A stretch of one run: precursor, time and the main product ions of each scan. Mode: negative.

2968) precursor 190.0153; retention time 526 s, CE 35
<pre>
58.9941 | 100
61.0184 | 2
90.9837 | 2
102.0537 | 7
103.0490 | 4
112.0380 | 8
128.0331 | 8
145.0957 | 9
145.1234 | 2
146.0257 | 42
146.0707 | 3
147.0293 | 3
172.0500 | 2
190.0153 | 24
</pre>

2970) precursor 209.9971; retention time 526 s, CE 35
<pre>
68.9936 | 100
85.0198 | 10
121.0269 | 19
166.0522 | 56
166.9914 | 46
170.9851 | 17
</pre>

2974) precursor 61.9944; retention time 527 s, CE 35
<pre>
60.9911 | 100
61.9863 | 61
</pre>

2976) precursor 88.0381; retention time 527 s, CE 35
<pre>
57.8927 | 1
78.0308 | 1
88.0381 | 100
</pre>

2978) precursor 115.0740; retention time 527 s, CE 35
<pre>
50.9965 | 1
59.0116 | 1
59.0160 | 1
71.0117 | 16
83.0117 | 25
88.0381 | 2
115.0741 | 100
</pre>

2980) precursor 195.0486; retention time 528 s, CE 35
<pre>
57.0326 | 7
59.0118 | 17
71.0117 | 9
72.9909 | 7
75.0066 | 100
85.0272 | 8
87.0064 | 18
89.0220 | 9
99.0065 | 16
101.0220 | 3
129.0169 | 56
130.0204 | 3
177.0387 | 7
195.0485 | 91
</pre>

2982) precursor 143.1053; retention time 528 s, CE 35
<pre>
71.0118 | 1
83.0116 | 1
99.0426 | 1
99.0788 | 1
99.9236 | 6
100.0201 | 5
102.0536 | 3
126.0176 | 1
132.8353 | 1
143.1053 | 100
</pre>

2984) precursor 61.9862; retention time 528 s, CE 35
<pre>
60.9910 | 100
61.9863 | 79
</pre>

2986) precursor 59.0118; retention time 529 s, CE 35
<pre>
57.9737 | 1
59.0118 | 100
</pre>

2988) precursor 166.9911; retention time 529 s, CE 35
<pre>
68.9936 | 100
166.9911 | 7
</pre>

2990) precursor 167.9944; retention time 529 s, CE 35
<pre>
68.9936 | 100
69.9969 | 3
</pre>

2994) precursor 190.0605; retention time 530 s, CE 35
<pre>
58.9941 | 100
59.9974 | 3
61.0185 | 3
90.9837 | 2
102.0536 | 7
102.0811 | 1
103.0490 | 6
112.0379 | 7
128.0330 | 6
145.0956 | 5
146.0257 | 39
146.0713 | 3
147.0296 | 3
190.0617 | 3
</pre>

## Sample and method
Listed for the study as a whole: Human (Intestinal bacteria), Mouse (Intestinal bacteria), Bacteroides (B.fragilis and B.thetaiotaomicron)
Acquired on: Thermo Q-Exactive HF
Study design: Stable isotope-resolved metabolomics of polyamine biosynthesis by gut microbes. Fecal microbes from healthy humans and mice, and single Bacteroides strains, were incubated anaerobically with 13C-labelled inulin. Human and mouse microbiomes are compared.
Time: 24 h
Treatment: 13C-labelled inulin tracer
Method: HILIC-HRMS
Material: microbial cells
Study: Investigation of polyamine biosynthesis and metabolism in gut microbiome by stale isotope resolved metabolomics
